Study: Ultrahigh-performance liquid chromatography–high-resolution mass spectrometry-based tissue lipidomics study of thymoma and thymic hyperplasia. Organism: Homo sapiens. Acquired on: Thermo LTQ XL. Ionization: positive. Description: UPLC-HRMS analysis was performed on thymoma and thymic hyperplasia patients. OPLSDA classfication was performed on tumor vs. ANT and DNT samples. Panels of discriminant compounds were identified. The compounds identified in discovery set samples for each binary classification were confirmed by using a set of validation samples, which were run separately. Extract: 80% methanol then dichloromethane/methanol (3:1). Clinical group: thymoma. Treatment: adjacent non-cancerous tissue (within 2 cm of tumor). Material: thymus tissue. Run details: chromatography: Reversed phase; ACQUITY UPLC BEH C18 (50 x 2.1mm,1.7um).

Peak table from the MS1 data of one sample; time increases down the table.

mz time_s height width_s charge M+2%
504.357 145 5.7e3 8 1 -
381.277 145 3.4e3 9 - -
508.433 145 3.3e3 24 - -
115.122 147 6.5e4 5 - -
144.101 147 1.2e4 64 - -
534.368 147 5.4e3 8 - -
632.392 147 5.0e3 12 1 -
141.138 148 9.9e3 33 - -
772.610 148 7.6e3 8 1 -
660.422 148 6.9e3 9 1 -
196.789 148 6.0e3 14 - -
267.982 149 1.8e4 49 - -
195.122 149 1.6e4 92 - -
550.142 149 1.3e4 8 1 20
136.061 149 7.1e3 49 - -
578.173 149 6.7e3 7 1 14
702.212 150 7.3e4 8 1 27
221.059 150 5.8e3 46 - -
730.242 151 3.5e4 9 1 27
143.154 151 1.4e4 46 - -
131.117 151 3.7e3 65 - -
184.073 152 1.9e4 83 - -
116.106 154 1.9e4 53 - -
103.130 154 1.7e4 47 - -
196.792 154 4.7e3 8 - -
184.180 155 1.4e4 45 - -
157.133 155 9.0e3 45 - -
455.430 155 8.9e3 7 1 -
728.584 155 7.0e3 7 1 -
132.137 155 3.4e3 27 - -
115.122 156 6.4e4 9 1 -
145.169 156 6.4e4 5 - -
116.143 156 3.1e4 50 - -
196.154 156 8.6e3 22 - -
410.372 156 8.4e3 8 1 -
194.060 156 5.7e3 47 - -
100.111 157 2.3e4 93 - -
430.406 157 6.1e3 30 - -
464.371 157 4.2e3 20 - -
104.070 159 2.5e4 361 - -
172.133 159 7.2e3 30 - -
238.094 160 7.7e3 95 - -
684.558 160 6.7e3 8 1 -
531.348 160 4.2e3 45 - -
325.219 160 3.8e3 21 - -
694.558 160 3.5e3 16 1 -
111.091 162 5.8e4 7 - -
121.122 162 4.7e4 16 - -
384.934 162 1.1e4 43 - -
788.540 162 8.9e3 11 1 -
420.358 162 7.4e3 8 1 -
156.149 162 4.4e3 24 - -
378.999 162 4.1e3 41 - -
218.060 162 3.3e3 57 - -
528.497 163 7.2e4 9 1 3
109.075 163 6.6e3 56 - -
527.418 163 6.3e3 8 - -
141.113 164 1.3e4 49 - -
205.085 164 4.0e3 15 - -
145.169 165 6.1e4 12 - -
445.365 165 1.8e4 13 1 -
265.007 165 1.2e4 50 - -
240.268 165 1.1e4 8 - -
640.533 165 7.4e3 9 1 -
150.112 165 6.1e3 36 - -
182.165 165 5.7e3 45 - -
241.252 165 3.7e3 10 - -
324.216 166 2.7e4 43 - -
125.107 166 2.5e4 52 - -
212.149 166 7.6e3 95 - -
240.180 166 7.3e3 44 - -
123.091 166 4.9e3 13 - -
283.299 166 4.2e3 9 - -
429.404 167 3.6e4 30 - -
479.491 167 2.1e4 8 1 -
516.423 167 1.4e4 9 1 -
544.454 167 5.9e3 45 - -
194.117 167 5.2e3 41 - -
139.049 167 4.8e3 38 - -
790.556 167 3.5e3 15 1 -
250.955 169 5.7e4 50 - -
139.122 169 2.8e4 51 - -
130.086 169 1.9e4 92 - -
294.981 169 5.2e3 43 - -
834.582 169 5.1e3 13 - -
196.786 169 5.0e3 5 - -
113.070 169 5.0e3 40 - -
115.122 170 6.5e4 16 - -
382.285 170 1.4e4 6 1 -
151.096 170 8.6e3 61 - -
381.277 170 7.6e3 7 - -
111.091 171 5.7e4 32 - -
774.562 171 4.3e4 9 1 7
410.361 171 1.0e4 7 - -
114.110 171 3.6e3 44 - -
118.086 172 7.4e4 18 - -
596.506 172 7.1e3 8 1 -
196.789 172 4.9e3 6 - -
179.106 172 4.6e3 7 - -
198.682 174 3.9e3 5 - -
488.392 175 3.8e3 18 1 -
338.351 177 3.1e4 12 1 -
772.545 177 2.2e4 14 1 -
196.787 177 1.1e4 6 - -
675.586 177 6.7e3 9 - -
560.292 177 5.2e3 19 - -
355.379 177 4.3e3 11 - -
675.487 177 3.7e3 9 3 -
528.418 178 1.2e4 16 - -
355.375 178 7.1e3 11 - -
649.659 179 3.9e4 9 1 13
925.621 179 1.5e4 8 1 -
339.352 179 1.0e4 7 - -
376.296 179 7.8e3 7 - -
198.675 179 7.4e3 9 - -
339.332 179 6.1e3 8 - -
676.755 179 5.9e3 11 - -
794.697 179 5.4e3 17 - -
198.672 179 5.0e3 9 - -
522.296 179 4.4e3 11 - -
830.289 179 4.3e3 6 - -
759.624 179 4.3e3 11 - -
717.641 179 4.1e3 8 - -
675.450 179 3.9e3 9 3 -
169.046 179 3.7e3 8 - -
676.846 179 3.5e3 7 - -
1034.986 179 3.5e3 5 - -
764.313 179 3.5e3 10 - -
760.629 179 3.5e3 7 - -
777.700 179 7.3e4 7 1 9
1029.907 179 2.7e4 8 1 21
791.641 179 2.1e4 7 1 -
897.625 179 1.3e4 9 1 -
168.921 179 1.3e4 10 - -
105.042 179 1.1e4 6 - -
805.693 179 1.0e4 6 1 -
422.292 179 9.9e3 14 - -
312.325 179 9.1e3 9 - -
273.493 179 8.8e3 6 - -
508.353 179 6.5e3 11 1 -
169.171 179 6.3e3 11 - -
819.746 179 6.2e3 8 1 -
676.765 179 5.7e3 11 - -
1035.991 179 5.1e3 5 - -
198.676 179 5.0e3 20 - -
1001.912 179 4.6e3 6 - -
675.426 179 4.0e3 7 2 -
236.167 179 3.9e3 10 - -
486.370 179 3.4e3 19 - -
675.643 180 4.2e4 10 1 -
675.723 180 2.2e4 11 1 28
763.647 180 2.1e4 7 1 18
196.784 180 1.3e4 9 - -
675.601 180 1.2e4 11 1 -
283.741 180 1.0e4 15 - -
338.361 180 1.0e4 10 1 -
466.306 180 8.7e3 10 - -
454.308 180 6.6e3 14 - -
675.800 180 6.2e3 8 1 -
304.299 180 6.0e3 38 - -
675.474 180 5.7e3 8 3 -
552.481 180 5.1e3 8 1 -
610.270 180 4.7e3 15 - -
529.421 180 4.3e3 15 - -
675.437 180 4.2e3 5 - -
1086.930 180 4.0e3 8 1 -
699.627 180 3.9e3 7 - -
589.291 180 3.8e3 20 - -
338.270 180 3.4e3 9 - -
121.122 181 5.6e4 10 - -
675.728 181 2.4e4 8 - -
675.631 181 2.4e4 10 1 -
675.619 181 1.6e4 6 1 -
494.301 181 1.5e4 10 1 -
338.359 181 1.5e4 9 1 -
338.325 181 1.5e4 10 - -
675.579 181 9.7e3 10 1 -
675.568 181 9.2e3 11 - -
515.369 181 9.0e3 17 - -
338.366 181 8.0e3 9 - -
338.378 181 7.6e3 8 - -
338.304 181 6.2e3 9 - -
146.164 181 6.1e3 10 - -
338.308 181 5.3e3 10 - -
484.503 181 4.5e3 8 - -
656.275 181 3.9e3 20 - -
993.607 181 3.8e3 6 - -
198.685 181 3.6e3 12 - -
675.417 181 3.5e3 8 - -
675.656 182 4.2e4 10 1 15
338.334 182 3.0e4 10 1 -
675.761 182 7.9e3 13 - -
446.374 182 7.9e3 12 - -
675.788 182 7.1e3 11 1 -
159.149 182 3.9e3 6 - -
484.488 183 8.1e3 20 - -
514.366 184 3.4e4 17 - -
500.423 184 1.1e4 19 1 -
196.787 184 9.3e3 6 - -
427.355 184 7.2e3 12 - -
407.350 184 4.3e3 9 - -
588.287 185 1.4e4 19 - -
816.571 185 1.1e4 12 - -
818.587 185 9.3e3 19 1 -
429.334 185 5.8e3 7 - -
198.679 185 5.1e3 14 - -
799.564 185 4.9e3 7 - -
484.455 186 7.6e3 20 1 -
510.485 186 5.3e3 15 1 -
385.405 186 3.7e3 19 - -
123.055 187 4.2e4 73 - -
775.564 187 1.1e4 14 - -
228.195 187 4.3e3 63 - -
508.454 189 6.1e3 10 1 -
145.169 190 6.2e4 8 - -
115.122 190 6.0e4 10 - -
186.043 190 2.1e4 70 - -
474.392 190 4.5e3 10 - -
218.060 190 3.4e3 15 - -
774.562 192 3.1e4 12 - -
125.985 192 7.0e3 58 - -
194.060 194 5.2e3 33 - -
145.169 195 6.8e4 6 - -
350.340 195 2.3e4 9 1 -
382.367 195 5.2e3 8 - -
130.158 196 3.4e4 216 - -
427.424 196 2.9e4 8 1 -
110.059 196 1.5e4 70 - -
114.091 196 1.1e4 71 - -
114.065 196 1.1e4 77 - -
596.220 196 9.5e3 9 1 27
642.433 196 7.7e3 10 1 -
123.091 196 6.3e3 14 - -
464.429 196 4.1e3 9 1 -
111.091 197 6.2e4 17 - -
670.465 197 1.9e4 10 1 6
126.054 197 9.2e3 82 - -
145.169 199 6.4e4 7 - -
800.576 199 8.3e3 14 1 18
472.449 199 7.6e3 9 1 -
580.512 199 4.8e3 10 1 -
113.107 201 7.5e4 8 1 -
468.475 201 1.7e4 9 1 -
816.572 201 1.6e4 10 1 -
115.122 202 6.2e4 4 - -
196.779 202 4.9e3 7 - -
698.496 203 7.3e3 10 1 -
772.546 204 3.4e4 10 1 -
184.073 204 1.8e4 55 - -
536.501 204 1.5e4 28 1 -
445.365 204 5.8e3 9 1 -
196.783 204 4.6e3 9 - -
186.148 204 3.7e3 61 - -
151.061 207 5.1e3 31 - -
516.424 208 7.2e4 9 1 3
434.374 208 5.2e4 13 1 -
167.012 208 2.5e4 65 - -
433.366 208 2.3e4 8 - -
488.392 208 1.3e4 9 1 -
112.075 208 6.8e3 57 - -
415.356 209 3.9e4 10 1 -
184.180 209 1.5e4 66 - -
141.138 209 1.2e4 64 - -
547.516 209 3.4e3 14 1 -
123.055 210 4.1e4 38 - -
157.133 210 9.5e3 64 - -
776.577 210 4.3e3 13 1 -
144.138 210 3.3e3 31 - -
117.138 213 3.5e4 244 - -
139.122 213 2.9e4 211 - -
798.561 213 9.7e3 20 1 -
151.096 213 8.9e3 67 - -
685.549 213 5.0e3 20 1 -
198.676 213 3.7e3 29 - -
604.433 213 3.7e3 8 1 -
111.055 213 3.5e3 66 - -
116.106 214 2.0e4 82 - -
600.553 214 7.3e3 12 1 -
431.350 214 6.1e3 10 1 -
476.407 214 4.7e3 8 1 -
522.448 214 4.6e3 8 1 -
168.122 215 1.1e4 81 - -
158.117 216 4.4e3 49 - -
139.049 217 4.0e3 50 - -
145.169 218 6.7e4 17 - -
115.122 218 6.6e4 27 - -
111.091 218 6.2e4 13 - -
196.789 218 5.6e3 8 - -
116.070 220 2.2e4 223 - -
508.433 221 6.7e3 13 1 -
196.154 221 5.4e3 50 - -
624.160 222 1.0e4 19 1 15
102.125 222 3.3e3 9 - -
536.486 223 6.0e3 10 1 -
616.155 223 3.9e3 14 - -
640.192 224 4.6e4 13 1 17
125.107 224 2.6e4 83 - -
498.486 225 1.7e4 9 1 -
552.194 227 2.4e4 8 1 16
615.158 227 1.4e4 13 - -
580.225 227 3.6e3 10 1 -
141.113 231 1.4e4 60 - -
196.779 231 4.5e3 8 - -
159.149 234 4.6e3 62 - -
541.433 234 4.2e3 12 1 -
331.339 236 4.1e3 33 - -
150.112 237 5.4e3 52 - -
429.404 239 6.8e4 45 - -
185.164 239 6.0e3 68 - -
145.169 241 6.7e4 7 - -
115.122 241 6.3e4 6 - -
116.143 242 3.6e4 72 - -
324.216 242 3.3e4 58 - -
358.367 242 2.4e4 69 - -
137.045 242 1.2e4 85 - -
240.180 242 7.7e3 61 - -
683.532 242 4.1e3 8 1 -
670.466 243 5.8e4 8 1 5
430.406 243 1.0e4 35 1 -
726.527 243 5.3e3 8 1 -
151.061 243 4.6e3 68 - -
530.345 244 1.7e4 54 1 -
600.553 244 5.1e3 7 - -
678.563 245 8.6e3 6 1 -
798.561 245 8.0e3 16 1 -
776.577 246 7.1e3 14 1 -
807.257 246 3.8e3 7 1 -
171.149 247 4.4e4 172 - -
776.230 247 3.5e4 9 1 46
804.260 247 1.7e4 8 1 36
774.560 247 1.2e4 22 1 -
492.458 247 4.3e3 9 - -
624.601 249 1.1e4 7 1 -
196.784 249 4.5e3 5 - -
547.517 250 1.4e4 8 1 -
518.912 251 3.5e3 22 - -
121.122 252 7.2e4 7 - -
915.738 252 1.6e4 9 1 -
893.756 253 3.4e4 7 1 16
469.363 253 3.0e4 7 1 -
464.408 253 1.7e4 8 - -
502.314 253 4.2e3 21 - -
430.386 253 4.1e3 7 - -
445.365 254 5.3e3 10 - -
816.571 255 5.8e3 10 1 -
429.348 255 3.6e3 9 - -
465.411 256 3.6e3 12 - -
453.332 257 1.0e4 8 - -
448.382 257 6.1e3 7 - -
560.407 257 3.6e3 9 - -
650.532 257 3.5e3 21 - -
818.589 258 4.2e3 21 - -
532.469 260 5.1e3 8 - -
492.402 260 5.0e3 10 1 -
582.543 260 3.8e3 5 - -
906.751 260 3.8e3 5 - -
802.593 263 4.3e4 8 1 11
592.574 263 3.6e3 6 1 -
427.356 263 3.5e3 8 - -
513.491 264 1.9e4 8 - -
942.846 264 5.7e3 7 1 -
784.581 264 4.3e3 9 - -
512.335 265 5.2e3 7 - -
512.676 265 4.9e3 9 - -
512.456 266 1.7e4 9 1 -
512.443 266 1.2e4 11 - -
513.616 266 3.7e3 10 - -
128.127 267 1.1e4 11 - -
528.532 267 1.0e4 9 1 -
283.741 267 8.5e3 13 - -
513.551 267 5.4e3 10 - -
128.378 267 5.4e3 8 - -
513.605 267 4.7e3 8 - -
128.252 267 3.3e3 8 - -
366.372 268 1.4e4 7 1 -
513.539 268 1.1e4 7 - -
513.465 268 1.1e4 6 - -
705.720 268 9.8e3 7 1 -
357.383 268 6.9e3 7 - -
198.677 268 6.1e3 11 - -
513.578 268 4.1e3 5 - -
429.274 268 3.8e3 24 - -
612.533 268 3.6e3 13 - -
800.576 269 3.4e4 11 1 -
679.705 269 1.8e4 7 1 12
118.122 269 3.8e3 95 - -
556.508 269 3.8e3 9 - -
794.686 269 3.7e3 12 - -
513.852 269 3.5e3 10 - -
554.548 269 3.5e3 9 - -
340.356 270 4.1e4 7 1 -
512.528 270 3.6e4 8 1 -
512.402 270 9.1e3 9 - -
196.781 270 8.9e3 7 - -
512.605 270 8.4e3 7 - -
385.414 270 7.5e3 10 - -
512.599 270 5.4e3 9 - -
411.429 270 4.7e3 10 - -
794.695 270 4.2e3 19 - -
618.155 270 3.8e3 17 - -
